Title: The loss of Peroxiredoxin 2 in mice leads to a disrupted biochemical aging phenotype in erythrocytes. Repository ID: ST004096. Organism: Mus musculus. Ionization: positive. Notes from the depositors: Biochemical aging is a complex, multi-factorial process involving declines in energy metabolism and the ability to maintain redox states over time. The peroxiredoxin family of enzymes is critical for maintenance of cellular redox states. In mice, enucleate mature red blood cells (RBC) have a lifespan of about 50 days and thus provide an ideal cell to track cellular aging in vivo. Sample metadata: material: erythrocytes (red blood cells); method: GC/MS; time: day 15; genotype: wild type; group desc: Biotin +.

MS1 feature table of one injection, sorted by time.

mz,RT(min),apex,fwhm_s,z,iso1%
157.2,9.56,2.0e5,1,-,-
316.6,9.56,2.0e5,2,-,-
59.1,9.56,1.8e5,1,-,-
71.7,9.56,1.6e5,1,-,-
114.1,9.56,1.6e5,1,-,-
154.4,9.56,1.5e5,1,-,-
130.1,9.56,1.5e5,1,-,-
214.1,9.56,1.4e5,1,-,-
111.9,9.56,1.4e5,1,-,-
115.1,9.56,1.4e5,1,-,-
230.2,9.56,1.4e5,1,-,-
315.5,9.56,1.3e5,1,-,-
329.4,9.56,1.1e5,1,-,-
144.9,9.56,1.0e5,3,-,-
224.9,9.56,1.0e5,1,-,-
100.3,9.56,9.9e4,1,-,-
84.1,9.56,9.9e4,1,-,-
320.3,9.56,9.6e4,2,-,-
101.1,9.56,9.1e4,1,-,-
215.0,9.56,8.9e4,2,-,-
58.1,9.56,8.4e4,1,-,-
172.3,9.56,8.0e4,1,-,-
140.2,9.56,8.0e4,1,-,-
210.3,9.56,7.6e4,1,-,-
96.1,9.56,7.6e4,4,-,-
192.2,9.56,6.7e4,2,-,-
314.3,9.56,6.6e4,1,-,-
117.0,9.56,6.1e4,2,-,-
71.3,9.57,1.1e5,2,-,-
191.2,9.57,9.1e4,3,-,-
151.3,9.57,6.6e4,1,-,-
223.9,9.57,6.5e4,1,-,-
281.1,9.59,1.1e5,2,-,-
72.6,9.62,1.6e5,1,-,-
149.2,9.62,7.4e4,1,-,-
146.3,9.65,1.2e5,2,-,-
95.8,9.69,7.0e4,3,-,-
156.3,9.70,7.0e4,3,-,-
285.3,9.71,6.5e4,3,-,-
105.1,9.71,2.4e5,2,-,-
111.0,9.71,2.1e5,1,-,-
79.1,9.71,2.1e5,1,-,-
134.1,9.71,2.1e5,2,-,-
267.8,9.71,2.0e5,1,-,-
267.0,9.71,1.9e5,2,-,-
114.6,9.71,1.7e5,2,-,-
80.6,9.71,1.5e5,1,-,-
157.3,9.71,1.5e5,1,-,-
93.2,9.71,1.3e5,1,-,-
87.1,9.71,1.3e5,1,-,-
88.1,9.71,1.3e5,2,-,-
257.1,9.71,1.2e5,1,-,-
173.2,9.71,1.2e5,1,-,-
266.3,9.71,1.1e5,1,-,-
109.1,9.71,1.0e5,2,-,-
113.2,9.71,9.5e4,2,-,-
188.3,9.71,9.2e4,2,-,-
213.2,9.71,8.7e4,1,-,-
66.3,9.71,7.3e4,2,-,-
100.2,9.71,7.2e4,1,-,-
158.3,9.71,7.0e4,2,-,-
169.9,9.71,6.5e4,2,-,-
90.1,9.71,6.3e4,2,-,-
135.1,9.71,6.0e4,1,-,-
187.1,9.72,2.7e5,2,-,-
286.1,9.72,2.6e5,2,-,-
99.1,9.72,2.5e5,1,-,-
228.3,9.72,2.4e5,2,-,-
171.0,9.72,2.3e5,2,1,16
89.1,9.72,2.2e5,1,-,-
85.1,9.72,2.1e5,1,-,-
268.6,9.72,2.0e5,2,-,-
53.1,9.72,1.9e5,1,-,-
101.1,9.72,1.8e5,1,-,-
60.0,9.72,1.7e5,2,-,-
229.2,9.72,1.6e5,1,-,-
127.0,9.72,1.4e5,1,-,-
257.4,9.72,1.4e5,2,-,-
86.0,9.72,1.3e5,1,-,-
82.1,9.72,1.3e5,1,-,-
96.2,9.72,1.2e5,1,-,-
199.2,9.72,1.2e5,1,-,-
125.2,9.72,1.2e5,1,-,-
215.2,9.72,1.1e5,1,-,-
153.2,9.72,9.5e4,1,-,-
140.0,9.72,9.4e4,2,-,-
126.0,9.72,9.0e4,1,-,-
91.1,9.72,8.7e4,2,-,-
104.5,9.72,8.6e4,2,-,-
121.3,9.72,7.9e4,1,-,-
229.9,9.72,7.9e4,1,-,-
126.5,9.72,7.6e4,2,-,-
188.1,9.72,7.5e4,2,-,-
139.2,9.72,7.2e4,1,-,-
240.2,9.72,6.7e4,2,-,-
205.8,9.73,6.4e4,2,-,-
387.3,9.73,1.0e5,1,-,-
315.2,9.74,1.9e5,1,-,-
211.1,9.74,1.6e5,1,-,-
445.2,9.74,1.5e5,1,1,33
101.3,9.74,1.2e5,1,-,-
218.2,9.74,1.1e5,1,-,-
297.3,9.74,1.1e5,1,-,-
241.2,9.74,1.0e5,1,-,-
103.4,9.74,8.9e4,1,-,-
355.4,9.74,7.9e4,1,-,-
341.0,9.74,7.9e4,1,-,-
256.2,9.74,7.7e4,2,-,-
328.1,9.74,6.5e4,1,-,-
219.2,9.74,6.2e4,2,-,-
103.0,9.74,2.0e5,1,-,-
356.4,9.74,1.1e5,1,-,-
298.1,9.74,1.0e5,1,-,-
205.1,9.74,9.1e4,1,-,-
145.7,9.74,7.4e4,1,-,-
316.0,9.74,7.4e4,2,1,19
225.0,9.74,7.1e4,1,-,-
149.1,9.75,6.7e4,3,-,-
146.3,9.77,1.1e5,1,-,-
65.9,9.78,7.2e4,2,-,-
282.1,9.78,6.0e4,3,-,-
68.8,9.79,7.9e4,1,-,-
206.7,9.80,2.7e5,4,-,-
72.1,9.80,1.5e5,1,-,-
341.1,9.80,8.3e4,2,-,-
221.0,9.81,6.6e4,2,-,-
205.7,9.81,7.2e4,1,-,-
195.1,9.82,7.4e4,2,1,11
119.1,9.82,8.4e4,2,-,-
191.0,9.82,8.7e4,2,-,-
269.2,9.82,8.5e4,2,-,-
268.2,9.82,6.4e4,2,-,-
96.1,9.82,6.3e4,1,-,-
133.0,9.83,1.2e5,4,-,-
149.2,9.83,1.0e5,2,-,-
332.1,9.83,9.1e4,2,-,-
330.4,9.83,7.0e4,1,-,-
331.2,9.83,2.0e5,2,-,-
154.2,9.83,1.4e5,1,-,-
252.3,9.83,1.2e5,2,-,-
71.9,9.83,1.1e5,2,-,-
129.2,9.83,8.0e4,2,-,-
244.4,9.83,7.6e4,2,-,-
115.1,9.83,6.5e4,2,-,-
245.0,9.84,2.8e5,1,-,-
128.0,9.84,2.2e5,1,-,-
126.1,9.84,1.6e5,1,-,-
203.2,9.84,1.4e5,1,-,-
142.1,9.84,1.1e5,1,-,-
227.2,9.84,1.0e5,1,-,-
100.1,9.84,9.3e4,1,-,-
59.1,9.84,8.5e4,2,-,-
139.0,9.84,8.5e4,1,-,-
218.2,9.84,7.4e4,2,-,-
114.2,9.84,7.2e4,1,-,-
245.3,9.84,2.6e5,2,1,25
131.1,9.84,1.7e5,1,-,-
146.1,9.84,1.0e5,4,-,-
209.1,9.84,9.7e4,4,-,-
132.1,9.84,9.4e4,1,-,-
116.3,9.84,9.2e4,1,-,-
314.6,9.84,8.5e4,1,-,-
301.1,9.84,8.4e4,1,-,-
145.1,9.84,8.2e4,1,-,-
56.1,9.84,7.7e4,2,-,-
229.2,9.84,7.1e4,3,-,-
129.8,9.84,7.0e4,2,-,-
153.5,9.84,6.4e4,1,-,-
188.2,9.84,6.4e4,2,-,-
299.1,9.85,2.0e5,2,-,-
315.2,9.85,1.8e5,3,-,-
369.3,9.85,7.7e4,1,-,-
387.2,9.85,7.0e4,1,1,31
76.0,9.85,6.6e4,2,-,-
225.2,9.85,6.5e4,1,-,-
217.1,9.85,7.6e4,1,-,-
193.1,9.85,6.1e4,4,-,-
316.2,9.85,7.3e4,2,-,-
206.7,9.87,1.4e5,1,-,-
221.1,9.90,7.1e4,2,-,-
96.2,9.92,7.4e4,1,-,-
75.5,9.93,6.7e4,2,-,-
191.1,9.95,8.6e4,3,-,-
133.2,9.97,6.8e4,2,-,-
312.2,9.97,1.5e5,1,-,-
237.2,9.98,9.1e4,1,-,-
194.1,9.98,7.4e4,2,-,-
130.6,9.98,7.2e4,2,-,-
76.1,9.98,6.3e4,1,-,-
146.2,9.99,6.2e4,2,-,-
281.1,10.01,9.4e4,4,-,-
314.8,10.02,2.0e5,2,-,-
66.1,10.02,6.5e4,1,-,-
389.2,10.02,1.5e5,1,1,21
285.2,10.02,6.6e4,2,-,-
114.8,10.02,6.4e4,2,-,-
145.3,10.02,2.7e5,2,-,-
224.5,10.02,2.7e5,2,-,-
212.1,10.02,2.5e5,1,-,-
191.1,10.02,1.7e5,2,-,-
209.2,10.02,1.5e5,2,-,-
143.1,10.02,1.5e5,1,-,-
98.7,10.02,1.5e5,1,-,-
196.2,10.02,1.3e5,2,-,-
193.1,10.02,1.2e5,1,-,-
459.3,10.02,1.2e5,1,-,-
176.1,10.02,1.1e5,1,-,-
214.7,10.02,1.1e5,1,-,-
341.2,10.02,1.1e5,1,-,-
202.7,10.02,1.0e5,2,-,-
55.1,10.02,9.7e4,2,-,-
460.1,10.02,9.7e4,1,1,24
210.6,10.02,9.4e4,2,-,-
189.2,10.02,9.0e4,1,-,-
202.0,10.02,8.9e4,1,-,-
169.2,10.02,8.7e4,2,-,-
194.0,10.02,8.4e4,2,-,-
205.2,10.02,8.1e4,2,-,-
239.2,10.02,8.0e4,1,-,-
161.2,10.02,7.4e4,2,-,-
356.4,10.02,7.3e4,2,-,-
70.9,10.03,3.0e5,1,-,-
210.2,10.03,2.8e5,1,-,-
89.1,10.03,2.7e5,1,-,-
203.2,10.03,2.5e5,1,-,-
102.1,10.03,2.4e5,1,-,-
86.1,10.03,2.4e5,1,-,-
77.0,10.03,2.4e5,2,-,-
213.1,10.03,2.3e5,1,-,-
328.2,10.03,2.2e5,1,-,-
116.1,10.03,2.1e5,1,-,-
160.1,10.03,2.1e5,1,-,-
208.1,10.03,2.0e5,2,-,-
57.1,10.03,1.8e5,1,-,-
91.1,10.03,1.8e5,2,-,-
298.2,10.03,1.7e5,1,-,-
70.0,10.03,1.7e5,2,-,-
174.1,10.03,1.7e5,1,-,-
214.1,10.03,1.6e5,2,-,-
223.0,10.03,1.5e5,1,-,-
190.1,10.03,1.5e5,1,-,-
115.2,10.03,1.5e5,1,-,-
61.1,10.03,1.4e5,1,-,-
163.1,10.03,1.4e5,2,-,-
144.2,10.03,1.3e5,2,-,-
159.1,10.03,1.2e5,2,-,-
129.3,10.03,1.2e5,2,-,-
195.0,10.03,1.2e5,1,-,-
93.1,10.03,1.1e5,1,-,-
119.0,10.03,1.0e5,1,-,-
87.1,10.03,9.8e4,1,-,-
158.2,10.03,9.6e4,1,-,-
90.0,10.03,9.3e4,1,-,-
63.1,10.03,9.0e4,1,-,-
56.1,10.03,8.8e4,1,-,-
155.0,10.03,7.8e4,1,-,-
240.1,10.03,7.3e4,1,-,-
103.9,10.03,7.2e4,2,-,-
96.0,10.03,6.8e4,2,-,-
327.5,10.03,6.6e4,2,-,-
179.0,10.03,6.4e4,1,-,-
241.0,10.03,6.3e4,1,-,-
154.0,10.03,6.3e4,1,-,-
95.1,10.03,6.2e4,1,-,-
326.2,10.03,6.2e4,1,-,-
58.1,10.03,2.8e5,2,-,-
99.1,10.03,2.3e5,1,-,-
238.1,10.03,1.6e5,2,-,-
118.0,10.03,1.4e5,1,-,-
60.1,10.03,1.1e5,1,-,-
105.1,10.03,9.2e4,1,-,-
128.1,10.03,8.9e4,2,-,-
175.2,10.03,8.6e4,1,-,-
69.1,10.03,8.2e4,4,-,-
330.1,10.03,7.8e4,2,1,36
85.1,10.03,7.8e4,1,-,-
65.1,10.03,6.5e4,2,-,-
208.8,10.05,1.0e5,2,-,-
265.2,10.07,1.9e5,1,1,16
280.2,10.07,1.0e5,1,-,-
96.0,10.07,7.5e4,2,-,-
206.3,10.08,1.0e5,3,-,-
299.1,10.09,9.4e4,2,-,-
258.2,10.10,1.4e5,1,1,27
361.1,10.10,1.1e5,1,-,-
267.2,10.10,6.4e4,1,-,-
229.2,10.11,1.3e5,1,-,-
241.2,10.11,1.3e5,2,-,-
77.4,10.11,1.2e5,2,-,-
273.3,10.11,7.4e4,1,-,-
271.2,10.11,1.2e5,1,-,-
230.2,10.11,6.9e4,2,-,-
133.2,10.12,7.6e4,4,-,-
200.3,10.12,6.9e4,1,-,-
214.2,10.12,6.0e4,1,-,-
174.1,10.12,1.4e5,1,-,-
209.1,10.14,8.8e4,2,-,-
96.4,10.14,8.4e4,1,-,-
157.1,10.16,1.6e5,1,-,-
256.4,10.16,8.7e4,2,-,-
156.2,10.16,6.9e4,1,-,-
142.3,10.16,6.5e4,1,-,-
70.0,10.16,6.5e4,1,-,-
155.2,10.16,6.1e4,1,-,-
134.2,10.16,6.1e4,2,-,-
206.3,10.18,8.5e4,2,-,-
146.4,10.19,9.2e4,4,-,-
148.1,10.19,6.1e4,2,-,-
133.0,10.21,8.4e4,2,-,-
299.1,10.22,8.7e4,2,-,-
190.7,10.24,7.7e4,2,-,-
96.2,10.25,7.0e4,2,-,-
209.2,10.25,1.1e5,1,-,-
206.4,10.26,1.3e5,3,-,-
146.8,10.29,1.9e5,3,-,-
72.3,10.29,7.4e4,2,-,-
221.1,10.29,8.0e4,2,-,-
206.0,10.30,6.6e4,1,-,-
285.3,10.33,1.9e5,1,1,30
117.1,10.33,1.8e5,1,-,-
130.9,10.33,6.6e4,2,-,-
74.1,10.33,1.0e5,1,-,-
77.0,10.33,1.0e5,7,-,-
145.0,10.33,6.3e4,2,-,-
129.2,10.34,7.4e4,1,-,-
206.3,10.35,1.0e5,4,-,-
146.6,10.35,9.7e4,2,-,-
96.0,10.35,7.3e4,2,-,-
69.1,10.35,6.3e4,4,-,-
190.8,10.37,7.3e4,5,-,-
69.0,10.39,6.3e4,2,-,-
326.5,10.40,9.0e4,2,-,-
96.0,10.40,8.1e4,1,-,-
405.1,10.41,1.1e5,2,1,29
327.1,10.41,9.8e4,2,-,-
133.1,10.41,7.5e4,2,-,-
156.0,10.41,6.9e4,2,-,-
132.8,10.41,7.9e4,8,-,-
72.6,10.42,1.7e5,3,-,-
146.7,10.44,1.4e5,3,-,-
149.1,10.44,1.2e5,2,-,-
264.2,10.45,8.5e4,1,-,-
148.2,10.45,7.7e4,2,-,-
206.4,10.46,1.1e5,3,-,-
281.1,10.47,9.4e4,2,-,-
209.2,10.50,1.1e5,3,-,-
188.2,10.50,2.4e5,2,-,-
519.2,10.50,1.2e5,1,1,51
518.4,10.50,9.8e4,2,-,-
187.3,10.50,8.3e4,2,-,-
403.2,10.50,6.3e4,2,-,-
518.2,10.51,2.1e5,2,-,-
189.2,10.51,1.3e5,1,-,-
428.3,10.51,1.1e5,1,1,39
430.2,10.51,9.1e4,1,1,19
100.0,10.51,7.8e4,1,-,-
72.2,10.51,1.4e5,2,-,-
217.2,10.51,7.9e4,2,-,-
132.1,10.51,6.1e4,3,-,-
146.3,10.51,1.0e5,3,-,-
131.1,10.52,6.5e4,2,-,-
96.0,10.53,6.3e4,3,-,-
206.0,10.55,6.4e4,4,-,-
193.1,10.55,6.8e4,2,-,-
299.2,10.56,9.6e4,3,-,-
74.4,10.58,8.0e4,2,-,-
208.9,10.58,6.4e4,1,-,-
72.4,10.58,1.4e5,2,-,-
206.6,10.59,1.8e5,3,-,-
246.8,10.59,6.6e4,2,-,-
90.1,10.60,2.5e5,1,-,-
71.2,10.60,1.7e5,1,-,-
133.7,10.60,1.3e5,1,-,-
53.1,10.60,1.1e5,1,-,-
148.1,10.60,8.7e4,2,-,-
77.1,10.60,2.9e5,1,-,-
105.0,10.60,2.4e5,1,-,-
78.1,10.60,2.3e5,1,-,-
104.1,10.60,2.2e5,1,-,-
55.1,10.60,2.2e5,1,-,-
65.2,10.60,1.4e5,2,-,-
69.1,10.60,1.2e5,1,-,-
79.1,10.60,1.1e5,1,-,-
89.2,10.60,1.1e5,1,-,-
64.9,10.60,1.0e5,1,-,-
103.1,10.60,9.7e4,2,-,-
117.1,10.60,9.1e4,1,-,-
131.9,10.60,8.3e4,1,-,-
56.3,10.60,7.5e4,2,-,-
133.1,10.61,2.3e5,2,-,-
119.2,10.61,8.7e4,1,-,-
191.2,10.61,8.4e4,3,-,-
134.3,10.61,7.8e4,2,-,-
115.0,10.61,7.1e4,1,-,-
96.2,10.61,6.4e4,1,-,-
85.2,10.61,6.1e4,2,-,-
205.4,10.61,7.6e4,1,-,-
190.9,10.61,6.5e4,4,-,-
96.0,10.64,6.7e4,1,-,-
299.3,10.65,6.0e4,1,-,-
